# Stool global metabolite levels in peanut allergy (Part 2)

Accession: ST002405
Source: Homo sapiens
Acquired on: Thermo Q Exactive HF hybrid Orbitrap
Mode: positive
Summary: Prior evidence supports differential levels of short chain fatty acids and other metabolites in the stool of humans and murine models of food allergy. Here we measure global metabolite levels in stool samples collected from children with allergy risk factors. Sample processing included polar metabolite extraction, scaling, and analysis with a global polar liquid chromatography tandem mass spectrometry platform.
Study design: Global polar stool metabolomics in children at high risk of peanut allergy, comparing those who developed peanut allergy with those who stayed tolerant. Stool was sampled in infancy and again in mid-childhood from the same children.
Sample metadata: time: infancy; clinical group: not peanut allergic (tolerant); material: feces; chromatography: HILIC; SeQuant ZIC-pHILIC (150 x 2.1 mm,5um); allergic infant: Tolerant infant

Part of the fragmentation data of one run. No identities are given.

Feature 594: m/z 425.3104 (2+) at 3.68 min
Major [>25%]: 213.1234	336.2401	354.2510	372.2612	390.2725	408.2822	425.3099. Minor [<25%]: 55.0553	70.0659	72.0815	81.0706	95.0859	105.0706	246.1567	254.1619	271.1701	272.1725	318.2314	353.2475	371.2584	389.2689.

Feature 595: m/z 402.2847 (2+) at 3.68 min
Major [>25%]: 402.2853. Minor [<25%]: 55.0552	57.0708	60.0817	67.0550	69.0706	71.0865	74.8234	78.1564	78.1612	79.0550	81.0706	81.6719	84.0815	85.0292	85.4240	87.0449	89.0603	91.0548	93.0704	95.0862	96.2252	103.0396	107.0858	121.1016	133.0861	137.1326	155.1433	163.1486	177.1124	181.1592	181.6761	199.1697	241.1804	325.2012	385.2074.

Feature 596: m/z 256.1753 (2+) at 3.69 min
Major [>25%]: 89.0604	133.0862	239.1491. Minor [<25%]: 177.1130.

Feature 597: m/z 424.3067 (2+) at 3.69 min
Major [>25%]: 335.2370	353.2477	371.2585	389.2689	424.3062. Minor [<25%]: 55.0553	67.0551	81.0706	91.0551	93.0707	95.0861	105.0705	119.0856	131.0853	142.0780	143.0859	145.1016	155.0856	157.1010	169.1016	181.1015	183.1176	245.1540	253.1591	271.1693	317.2273	407.2797.

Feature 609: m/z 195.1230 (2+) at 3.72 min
Major [>25%]: 89.0604	133.0860. Minor [<25%]: 151.0966	195.1234.

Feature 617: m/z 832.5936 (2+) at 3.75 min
Major [>25%]: 353.2476	355.2634	373.2737	424.3057	426.3213	815.5676. Minor [<25%]: 67.0550	79.0551	81.0705	91.0548	93.0704	95.0861	105.0703	107.0860	119.0862	131.0858	133.1015	142.0784	143.0859	145.1012	157.1014	159.1162	169.1012	171.1170	239.1796	271.1688	335.2353	337.2512	371.2590	389.2679	407.2799	797.5569	832.5880.

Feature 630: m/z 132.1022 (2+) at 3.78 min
Major [>25%]: 58.0660	76.0765	86.0969	114.0919. Minor [<25%]: 52.3195	54.1234	57.0344	66.6857	70.6922	72.2161	72.2202	72.2377	75.3213	77.9381	78.6309	78.6556	82.0804	82.1639	82.1899	82.2271	82.3810	85.9406	86.3584	90.1623	94.3042	94.4970	96.2199	99.0034	107.8737	109.4186	121.7791	132.1021	135.7900	135.8475	138.5572	152.6666.

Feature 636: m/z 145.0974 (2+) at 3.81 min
Major [>25%]: 88.0764. Minor [<25%]: 70.0659	145.0984.

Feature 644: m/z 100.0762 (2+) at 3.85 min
Major [>25%]: 100.0763. Minor [<25%]: 55.0551	56.0504	70.0660	72.0816	82.0658.

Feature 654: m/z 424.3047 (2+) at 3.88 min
Major [>25%]: 335.2371	353.2476	371.2581	389.2690	424.3067. Minor [<25%]: 55.0552	67.0552	79.0547	81.0707	91.0548	93.0705	95.0861	105.0703	119.0862	131.0860	142.0778	143.0857	145.1009	155.0858	169.1016	183.1172	245.1536	253.1589	271.1698	300.3657	317.2280	407.2795.

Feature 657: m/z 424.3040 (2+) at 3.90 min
Major [>25%]: 335.2372	353.2475	371.2582	389.2690	424.3062. Minor [<25%]: 79.0552	95.0862	105.0708	119.0860	143.0861	145.1016	169.1020	245.1544	271.1688	300.3201	317.2267	407.2811.

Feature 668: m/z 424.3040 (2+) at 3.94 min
Major [>25%]: 335.2375	353.2479	371.2586	389.2691	407.2803	424.3060. Minor [<25%]: 91.0550	105.0703	119.0862	143.0863	145.1009	155.0865	157.1013	169.1011	245.1530	253.1588	271.1710	300.3154	317.2262.

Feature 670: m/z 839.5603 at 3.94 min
Major [>25%]: 431.2772	839.5640.

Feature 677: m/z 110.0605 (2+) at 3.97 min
Major [>25%]: 110.0605. Minor [<25%]: 54.1207	58.9271	58.9304	61.0907	64.4071	65.0394	66.1660	71.4298	74.5848	77.8288	77.8468	77.8709	77.9397	77.9458	77.9511	77.9803	78.1187	81.4481	82.0659	85.0690	85.2298	89.1895	89.2391	89.2575	91.4071	92.0501	93.0337	93.3962	94.5357	96.2157	102.9227	103.0832	107.8631	121.7708	126.9573.

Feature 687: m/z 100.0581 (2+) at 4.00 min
Major [>25%]: 56.0504	82.0659. Minor [<25%]: 55.0552	72.0816.

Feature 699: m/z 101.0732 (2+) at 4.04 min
Major [>25%]: 56.0504	57.0538	83.0692. Minor [<25%]: 55.0552	56.0585	57.0474	73.0849.

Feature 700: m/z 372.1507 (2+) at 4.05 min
Major [>25%]: 319.1026	337.1130. Minor [<25%]: 57.0344	68.9980	101.0238	103.0396	143.0340	217.0709	245.0656.

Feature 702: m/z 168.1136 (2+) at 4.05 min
Major [>25%]: 95.0610	168.1134. Minor [<25%]: 89.0605	109.0765	112.0875	150.1027	151.0967.

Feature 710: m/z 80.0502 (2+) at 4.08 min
Major [>25%]: 80.0503. Minor [<25%]: 53.0395.

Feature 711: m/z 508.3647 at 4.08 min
Major [>25%]: 100.0763. Minor [<25%]: 56.0504	508.3642.

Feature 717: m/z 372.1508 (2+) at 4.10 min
Major [>25%]: 319.1026	337.1132. Minor [<25%]: 57.0344	68.9980	101.0240	103.0397	111.0078	143.0341	217.0709	245.0659.

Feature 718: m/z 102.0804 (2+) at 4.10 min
Major [>25%]: 102.0813. Minor [<25%]: 55.0551	56.0504	57.0538	58.0506	58.0571	71.8014	72.0815	78.1614	78.1860	81.5959	82.0658	84.0725	85.4432	85.4557	85.5108	89.4011	89.4441	89.4731	93.7626	98.4164	107.8748.

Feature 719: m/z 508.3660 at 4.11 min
Major [>25%]: 100.0763. Minor [<25%]: 56.0504	508.3638.

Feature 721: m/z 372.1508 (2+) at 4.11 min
Major [>25%]: 319.1026	337.1130. Minor [<25%]: 57.0344	68.9980	101.0239	103.0394	143.0340	217.0708	245.0661.

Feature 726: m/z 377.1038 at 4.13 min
Major [>25%]: 377.1056. Minor [<25%]: 243.0479	257.0632	303.0686.

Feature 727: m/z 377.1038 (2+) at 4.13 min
Major [>25%]: 377.1056. Minor [<25%]: 243.0476	257.0620	303.0685.

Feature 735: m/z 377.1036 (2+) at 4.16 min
Major [>25%]: 377.1056. Minor [<25%]: 243.0476	257.0632	300.3167	303.0687.

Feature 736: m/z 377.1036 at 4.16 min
Major [>25%]: 377.1056. Minor [<25%]: 243.0477	257.0640	300.3664	303.0688.

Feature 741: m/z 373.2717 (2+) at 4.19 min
Major [>25%]: 355.2634	373.2740. Minor [<25%]: 67.0551	79.0550	81.0706	91.0549	93.0705	95.0861	105.0704	107.0860	119.0858	131.0858	133.1015	145.1013	159.1170	213.1638	245.1539	337.2524	338.1169.

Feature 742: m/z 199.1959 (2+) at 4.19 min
Major [>25%]: 100.0763.

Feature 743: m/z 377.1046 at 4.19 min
Major [>25%]: 377.1057. Minor [<25%]: 243.0481	257.0631	303.0690.

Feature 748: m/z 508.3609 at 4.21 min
Major [>25%]: 100.0763. Minor [<25%]: 508.3639.

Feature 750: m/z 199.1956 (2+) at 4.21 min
Major [>25%]: 100.0763. Minor [<25%]: 56.0504.

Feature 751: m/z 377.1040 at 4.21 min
Major [>25%]: 377.1056. Minor [<25%]: 243.0474	257.0635	303.0687.

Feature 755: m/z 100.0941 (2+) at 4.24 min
Major [>25%]: 56.0504	82.0659. Minor [<25%]: 55.0550	57.0708	72.0814.

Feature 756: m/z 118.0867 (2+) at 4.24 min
Major [>25%]: 58.0660	76.0764	100.0762. Minor [<25%]: 72.0817	118.0867.

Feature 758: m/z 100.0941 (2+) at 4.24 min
Major [>25%]: 56.0504	82.0659. Minor [<25%]: 55.0551	72.0816.

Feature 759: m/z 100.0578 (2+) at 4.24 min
Major [>25%]: 56.0504	82.0658. Minor [<25%]: 55.0551	57.0708	72.0816.

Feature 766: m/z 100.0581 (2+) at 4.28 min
Major [>25%]: 56.0504	82.0659. Minor [<25%]: 55.0552	72.0815.

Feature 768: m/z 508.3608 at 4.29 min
Major [>25%]: 100.0763. Minor [<25%]: 56.0504	508.3633.
